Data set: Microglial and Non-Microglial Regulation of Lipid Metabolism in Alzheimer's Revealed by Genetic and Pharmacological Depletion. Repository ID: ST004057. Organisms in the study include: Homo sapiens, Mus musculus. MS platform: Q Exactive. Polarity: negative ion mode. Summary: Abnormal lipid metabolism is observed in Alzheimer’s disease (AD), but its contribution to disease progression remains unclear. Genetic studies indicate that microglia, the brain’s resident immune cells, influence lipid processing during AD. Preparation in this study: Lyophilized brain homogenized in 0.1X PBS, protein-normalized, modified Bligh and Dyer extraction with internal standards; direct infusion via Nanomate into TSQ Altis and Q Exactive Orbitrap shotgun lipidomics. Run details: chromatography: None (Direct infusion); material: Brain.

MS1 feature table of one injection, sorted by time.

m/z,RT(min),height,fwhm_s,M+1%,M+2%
714.031,1.03,7.9e4,7,-,-
731.979,1.03,7.8e4,7,-,-
835.015,1.03,7.6e4,8,-,-
717.120,1.03,7.5e4,4,-,-
631.029,1.03,7.4e4,5,-,-
918.925,1.03,7.3e4,6,-,-
880.532,1.03,6.9e4,4,-,-
805.048,1.03,6.8e4,9,-,-
658.523,1.03,6.8e4,6,-,-
833.018,1.03,6.5e4,12,-,-
760.011,1.03,6.3e4,14,-,-
839.008,1.03,6.1e4,8,-,-
844.602,1.03,6.1e4,10,-,-
703.006,1.03,5.7e4,4,-,-
854.960,1.03,5.7e4,3,-,-
630.537,1.03,5.3e4,8,-,-
815.553,1.03,4.9e4,3,-,-
680.070,1.03,4.8e4,5,-,-
604.512,1.03,4.8e4,5,-,-
724.053,1.03,4.7e4,9,-,-
781.555,1.03,4.5e4,4,-,-
826.991,1.03,4.5e4,4,-,-
742.063,1.03,4.2e4,5,-,-
633.087,1.03,4.2e4,5,-,-
604.947,1.04,7.9e4,9,-,-
808.584,1.04,6.9e4,7,-,-
593.136,1.04,6.8e4,25,-,-
888.932,1.04,6.6e4,5,-,-
793.530,1.04,6.6e4,10,-,-
636.027,1.04,6.5e4,5,-,-
728.047,1.04,6.5e4,8,-,-
567.442,1.04,5.1e4,8,-,-
721.113,1.04,5.1e4,10,-,-
776.023,1.04,5.0e4,8,-,-
632.507,1.04,5.0e4,8,-,-
784.945,1.05,6.9e4,27,-,-
782.563,1.07,7.8e4,9,-,-
827.490,1.07,7.7e4,9,-,-
762.008,1.07,5.7e4,2,-,-
754.916,1.08,5.7e4,4,-,-
779.013,1.11,4.0e4,3,-,-
692.089,1.11,3.3e4,5,-,-
795.968,1.11,3.3e4,4,-,-
687.997,1.11,3.0e4,4,-,-
786.943,1.12,4.8e4,10,-,-
858.956,1.12,4.3e4,4,-,-
872.970,1.12,4.2e4,8,-,-
778.473,1.12,4.2e4,8,-,-
812.913,1.12,3.3e4,6,-,-
721.053,1.13,3.5e4,5,-,-
616.081,1.14,5.3e4,10,-,-
817.611,1.14,4.8e4,4,-,-
855.500,1.14,4.3e4,4,-,-
814.911,1.14,4.1e4,4,-,-
680.507,1.14,3.7e4,3,-,-
781.109,1.14,3.6e4,5,-,-
876.665,1.14,3.6e4,3,-,-
790.592,1.14,3.6e4,4,-,-
722.952,1.14,3.6e4,5,-,-
818.483,1.14,3.0e4,7,-,-
832.639,1.19,7.0e4,7,-,-
849.495,1.19,6.1e4,6,-,-
850.567,1.19,5.9e4,6,-,-
721.500,1.19,5.8e4,6,-,-
908.637,1.19,5.6e4,7,-,-
631.029,1.19,5.2e4,9,-,-
854.961,1.19,5.2e4,4,-,-
774.027,1.19,5.2e4,6,-,-
881.514,1.19,4.8e4,12,-,-
682.006,1.19,4.6e4,3,-,-
619.072,1.19,4.3e4,3,-,-
553.086,1.19,4.3e4,6,-,-
606.992,1.19,4.1e4,7,-,-
620.942,1.19,7.1e4,6,-,-
825.498,1.19,6.6e4,6,-,-
605.056,1.19,6.5e4,4,-,-
609.946,1.19,6.3e4,4,-,-
823.558,1.19,5.5e4,7,-,-
752.548,1.19,5.1e4,15,-,-
736.967,1.19,4.9e4,8,-,-
586.957,1.19,4.8e4,3,-,-
902.597,1.19,4.8e4,6,-,-
573.031,1.19,4.6e4,3,-,-
830.923,1.19,4.5e4,5,-,-
703.007,1.19,4.5e4,7,-,-
717.964,1.19,4.1e4,6,-,-
676.077,1.19,4.0e4,6,-,-
788.042,1.19,3.9e4,4,-,-
688.991,1.19,3.5e4,5,-,-
859.519,1.20,4.5e4,6,-,-
748.924,1.22,4.6e4,6,-,-
798.960,1.25,5.2e4,3,-,-
817.612,1.25,4.0e4,4,-,-
795.969,1.25,3.4e4,5,-,-
828.484,1.26,5.2e4,13,-,-
625.100,1.26,5.1e4,10,-,-
509.953,1.26,4.6e4,8,-,-
634.030,1.26,4.2e4,3,-,-
614.084,1.26,3.7e4,7,-,-
686.950,1.28,4.8e4,9,-,-
680.070,1.28,4.1e4,4,-,-
833.642,1.29,3.4e4,4,-,-
821.932,1.29,2.5e4,5,-,-
908.637,1.31,4.9e4,3,-,-
740.066,1.31,4.1e4,2,-,-
764.998,1.32,3.9e4,3,-,-
850.604,1.36,7.5e4,4,-,-
709.939,1.36,7.2e4,8,-,-
710.037,1.36,7.1e4,10,-,-
739.506,1.36,7.0e4,6,-,-
659.122,1.36,6.4e4,2,-,-
721.114,1.36,6.0e4,9,-,-
551.089,1.37,7.9e4,3,-,-
823.558,1.37,7.9e4,6,-,-
804.987,1.37,7.8e4,22,-,-
586.957,1.37,7.5e4,5,-,-
893.486,1.37,7.5e4,7,-,-
754.916,1.37,7.3e4,13,-,-
762.008,1.37,7.1e4,7,-,-
679.006,1.37,7.1e4,13,-,-
627.528,1.37,7.0e4,3,-,-
597.068,1.37,6.7e4,3,-,-
821.625,1.37,6.5e4,9,-,-
757.071,1.37,6.5e4,4,-,-
733.977,1.37,6.2e4,4,-,-
682.006,1.37,6.2e4,11,-,-
568.966,1.37,6.1e4,4,-,-
880.531,1.37,5.9e4,4,-,-
782.523,1.38,8.0e4,5,-,-
737.504,1.38,7.8e4,7,-,-
695.079,1.38,7.7e4,21,-,-
595.133,1.38,7.3e4,14,-,-
728.047,1.38,7.0e4,14,-,-
864.563,1.38,6.3e4,8,-,-
747.993,1.38,6.2e4,5,-,-
731.979,1.38,6.2e4,8,-,-
675.938,1.38,5.7e4,5,-,-
805.048,1.38,5.6e4,4,-,-
876.582,1.39,7.5e4,12,-,-
673.076,1.39,7.1e4,18,-,-
774.026,1.39,6.7e4,12,-,-
703.006,1.39,6.7e4,6,-,-
688.991,1.39,6.5e4,5,-,-
782.563,1.40,7.5e4,24,-,-
827.490,1.40,7.5e4,7,-,-
839.635,1.40,7.4e4,4,-,-
823.539,1.40,7.1e4,12,-,-
870.553,1.40,6.7e4,16,-,-
765.096,1.40,6.7e4,6,-,-
817.611,1.40,6.7e4,5,-,-
844.539,1.40,6.5e4,3,-,-
542.949,1.40,7.8e4,3,-,-
813.536,1.40,6.1e4,5,-,-
805.048,1.45,7.8e4,4,-,-
854.962,1.45,5.5e4,3,-,-
745.995,1.46,7.2e4,14,-,-
872.970,1.46,6.9e4,5,-,-
844.602,1.46,5.8e4,6,-,-
552.955,1.46,5.6e4,8,-,-
680.071,1.46,5.4e4,3,-,-
859.519,1.47,5.6e4,4,-,-
636.027,1.48,7.0e4,5,-,-
768.951,1.48,6.5e4,7,-,-
860.935,1.48,6.1e4,8,-,-
630.097,1.48,6.1e4,5,-,-
880.531,1.48,6.0e4,4,-,-
722.952,1.48,5.9e4,5,-,-
721.053,1.48,5.8e4,4,-,-
769.498,1.50,7.8e4,13,-,-
855.500,1.50,7.7e4,4,-,-
738.942,1.50,7.2e4,5,-,-
757.071,1.50,7.2e4,4,-,-
813.516,1.50,6.3e4,7,-,-
740.066,1.50,5.7e4,8,-,-
627.528,1.50,5.6e4,4,-,-
669.988,1.52,7.3e4,4,-,-
680.506,1.52,7.2e4,6,-,-
696.021,1.52,7.0e4,6,-,-
553.086,1.52,7.0e4,14,-,-
684.583,1.52,6.3e4,7,-,-
682.473,1.53,7.8e4,7,-,-
843.527,1.53,7.8e4,13,-,-
761.513,1.53,7.6e4,27,-,-
709.940,1.53,7.5e4,5,-,-
877.622,1.53,5.8e4,6,-,-
828.483,1.54,7.1e4,4,-,-
752.549,1.54,6.8e4,8,-,-
662.061,1.55,6.6e4,16,-,-
801.498,1.55,5.3e4,4,-,-
625.002,1.56,6.3e4,6,-,-
888.663,1.57,4.5e4,6,-,-
572.477,1.58,7.5e4,6,-,-
814.911,1.58,5.8e4,6,-,-
762.008,1.59,7.9e4,12,-,-
576.951,1.59,7.6e4,15,-,-
551.089,1.59,7.1e4,12,-,-
774.026,1.59,6.8e4,5,-,-
717.120,1.59,6.7e4,21,-,-
834.572,1.59,6.5e4,11,-,-
688.991,1.59,6.5e4,5,-,-
721.500,1.59,6.4e4,5,-,-
606.992,1.60,5.8e4,6,-,-
682.473,1.61,7.1e4,9,-,-
793.555,1.61,7.0e4,3,-,-
616.081,1.61,6.9e4,4,-,-
850.566,1.62,7.7e4,23,-,-
733.976,1.62,7.6e4,16,-,-
881.513,1.62,6.6e4,17,-,-
754.916,1.62,5.9e4,4,-,-
782.524,1.63,7.8e4,5,-,-
859.519,1.63,7.8e4,7,-,-
762.940,1.63,6.8e4,14,-,-
827.490,1.63,6.6e4,4,-,-
764.998,1.63,6.0e4,3,-,-
801.498,1.63,5.7e4,4,-,-
668.960,1.64,7.7e4,9,-,-
855.500,1.64,7.0e4,7,-,-
666.055,1.64,6.9e4,22,-,-
662.061,1.64,6.4e4,3,-,-
524.295,1.64,5.6e4,5,-,-
820.621,1.65,8.0e4,13,-,-
625.099,1.65,7.4e4,16,-,-
876.931,1.65,6.9e4,8,-,-
652.972,1.65,6.6e4,10,-,-
813.536,1.66,5.7e4,3,-,-
760.011,1.67,6.7e4,21,-,-
867.544,1.67,6.5e4,5,-,-
759.488,1.67,5.9e4,10,-,-
659.122,1.67,5.6e4,8,-,-
679.006,1.67,7.4e4,12,-,-
860.935,1.67,7.4e4,10,-,-
763.521,1.67,6.3e4,3,-,-
636.953,1.67,6.0e4,5,-,-
733.132,1.67,5.4e4,6,-,-
721.113,1.69,6.1e4,7,-,-
638.948,1.70,7.0e4,11,-,-
696.022,1.70,5.6e4,9,-,-
572.478,1.70,4.8e4,3,-,-
551.089,1.71,7.2e4,2,-,-
619.072,1.71,6.2e4,10,-,-
892.925,1.74,7.2e4,6,-,-
739.506,1.74,6.5e4,5,-,-
673.076,1.74,6.8e4,7,-,-
821.932,1.74,6.4e4,7,-,-
790.039,1.74,5.2e4,5,-,-
768.952,1.75,6.8e4,7,-,-
573.031,1.75,6.7e4,4,-,-
762.008,1.75,6.3e4,4,-,-
602.066,1.75,6.1e4,4,-,-
606.992,1.76,7.4e4,4,-,-
872.971,1.76,6.1e4,5,-,-
775.930,1.81,7.9e4,6,-,-
703.007,1.81,7.6e4,3,-,-
821.625,1.81,7.4e4,6,-,-
740.065,1.81,7.1e4,17,-,-
828.483,1.81,6.8e4,4,-,-
682.474,1.81,6.7e4,2,-,-
757.071,1.81,7.3e4,15,-,-
953.834,1.82,7.2e4,5,-,-
739.506,1.82,6.8e4,9,-,-
942.920,1.83,7.5e4,7,-,-
908.636,1.83,7.3e4,16,-,-
669.143,1.83,7.2e4,4,-,-
753.499,1.83,7.0e4,11,-,-
553.086,1.83,6.4e4,9,-,-
618.963,1.83,6.3e4,7,-,-
793.555,1.83,5.3e4,4,-,-
524.296,1.84,6.1e4,7,-,-
722.952,1.84,6.0e4,6,-,-
673.076,1.85,8.0e4,2,-,-
573.031,1.85,7.9e4,7,-,-
603.473,1.85,7.6e4,3,-,-
568.966,1.85,7.5e4,16,-,-
876.930,1.85,7.1e4,8,-,-
851.027,1.85,6.9e4,10,-,-
786.926,1.85,6.9e4,9,-,-
782.563,1.85,6.8e4,6,-,-
721.053,1.85,6.8e4,6,-,-
625.100,1.85,6.7e4,6,-,-
652.972,1.85,6.6e4,9,-,-
721.113,1.85,6.4e4,6,-,-
880.612,1.85,6.3e4,4,-,-
765.096,1.85,6.3e4,12,-,-
781.109,1.85,6.0e4,13,-,-
817.067,1.86,7.7e4,9,-,-
696.022,1.86,7.3e4,5,-,-
813.516,1.89,6.8e4,4,-,-
870.973,1.89,6.7e4,14,-,-
621.285,1.89,5.4e4,5,-,-
790.592,1.93,5.8e4,6,-,-
774.026,1.93,4.8e4,6,-,-
832.509,1.94,7.8e4,2,-,-
695.080,1.94,7.5e4,4,-,-
854.960,1.94,6.9e4,5,-,-
551.089,1.94,6.8e4,9,-,-
572.478,1.94,6.5e4,3,-,-
893.486,1.94,6.3e4,4,-,-
808.583,1.94,6.2e4,3,-,-
680.070,1.94,5.1e4,4,-,-
638.948,1.96,7.7e4,10,-,-
552.955,1.96,7.5e4,4,-,-
782.563,1.96,7.2e4,5,-,-
603.472,1.96,6.4e4,5,-,-
834.945,1.96,5.8e4,4,-,-
844.602,1.96,5.5e4,5,-,-
819.003,1.97,5.4e4,4,-,-
776.023,1.97,5.1e4,8,-,-
868.976,1.97,4.9e4,4,-,-
630.537,1.98,4.8e4,3,-,-
581.291,1.99,3.4e4,3,-,-
849.030,2.03,7.6e4,4,-,-
662.061,2.04,7.9e4,16,-,-
636.953,2.04,7.4e4,4,-,-
736.947,2.04,7.3e4,4,-,-
876.583,2.04,7.1e4,13,-,-
832.510,2.04,6.1e4,3,-,-
733.977,2.05,7.8e4,7,-,-
851.027,2.05,7.6e4,8,-,-
536.960,2.05,6.9e4,6,-,-
881.514,2.06,7.8e4,9,-,-
745.995,2.06,7.7e4,12,-,-
823.558,2.06,7.4e4,12,-,-
696.021,2.06,6.9e4,4,-,-
769.498,2.07,7.6e4,6,-,-
710.037,2.07,6.7e4,15,-,-
753.499,2.07,6.4e4,10,-,-
828.483,2.08,7.7e4,5,-,-
893.486,2.08,7.9e4,3,-,-
652.973,2.08,7.7e4,5,-,-
757.071,2.08,7.7e4,9,-,-
782.562,2.08,7.7e4,7,-,-
759.936,2.08,6.5e4,3,-,-
630.097,2.08,6.5e4,10,-,-
638.024,2.09,8.0e4,4,-,-
856.959,2.09,8.0e4,14,-,-
834.573,2.09,7.4e4,5,-,-
815.069,2.09,7.0e4,6,-,-
695.079,2.09,6.7e4,8,-,-
953.834,2.10,7.6e4,5,-,-
717.022,2.10,7.1e4,5,-,-
820.619,2.10,6.8e4,3,-,-
752.547,2.10,6.4e4,4,-,-
798.959,2.13,6.7e4,10,-,-
682.006,2.15,7.4e4,7,-,-
832.510,2.15,7.8e4,5,-,-
908.636,2.15,7.1e4,3,-,-
566.950,2.16,6.9e4,6,-,-
839.008,2.17,6.3e4,4,-,-
893.486,2.18,7.9e4,4,-,-
763.521,2.18,7.2e4,7,-,-
814.910,2.18,7.1e4,10,-,-
616.081,2.19,7.8e4,10,-,-
780.564,2.22,7.5e4,6,-,-
849.030,2.22,7.1e4,6,-,-
839.635,2.23,6.7e4,5,-,-
618.962,2.24,7.7e4,11,-,-
553.086,2.24,7.4e4,6,-,-
836.922,2.24,7.3e4,5,-,-
908.636,2.25,7.9e4,4,-,-
666.055,2.25,7.7e4,4,-,-
669.987,2.25,7.5e4,7,-,-
812.975,2.25,6.5e4,6,-,-
854.960,2.27,7.4e4,4,-,-
652.973,2.27,7.3e4,4,-,-
793.530,2.27,7.0e4,4,-,-
790.592,2.28,7.9e4,5,-,-
805.048,2.28,7.6e4,6,-,-
823.558,2.28,7.0e4,4,-,-
536.960,2.29,5.9e4,4,-,-
581.430,2.32,6.8e4,4,-,-
753.499,2.33,7.5e4,8,-,-
851.027,2.34,7.9e4,12,-,-
621.285,2.34,7.8e4,5,-,-
568.966,2.34,7.6e4,6,-,-
760.944,2.35,7.2e4,3,-,-
636.027,2.36,7.7e4,11,-,-
759.936,2.37,8.0e4,6,-,-
619.072,2.37,7.7e4,7,-,-
910.933,2.37,7.6e4,5,-,-
867.544,2.37,7.3e4,4,-,-
876.582,2.39,7.9e4,10,-,-
599.525,2.39,7.7e4,13,-,-
536.960,2.40,7.6e4,5,-,-
801.498,2.40,7.1e4,4,-,-
739.506,2.41,7.9e4,7,-,-
666.055,2.42,7.4e4,9,-,-
630.491,2.42,7.2e4,3,-,-
638.024,2.43,7.7e4,9,-,-
605.056,2.44,7.7e4,4,-,-
722.952,2.46,7.3e4,9,-,-
710.037,2.46,6.7e4,5,-,-
805.048,2.49,5.2e4,2,-,-
854.960,2.50,6.1e4,5,-,-
892.613,2.56,8.0e4,9,-,-
768.388,2.56,6.3e4,6,-,-
752.549,2.56,5.8e4,4,-,-
504.954,2.57,7.4e4,16,-,-
942.921,2.57,7.1e4,3,-,-
908.636,2.57,6.5e4,10,-,-
850.566,2.59,7.3e4,6,-,-
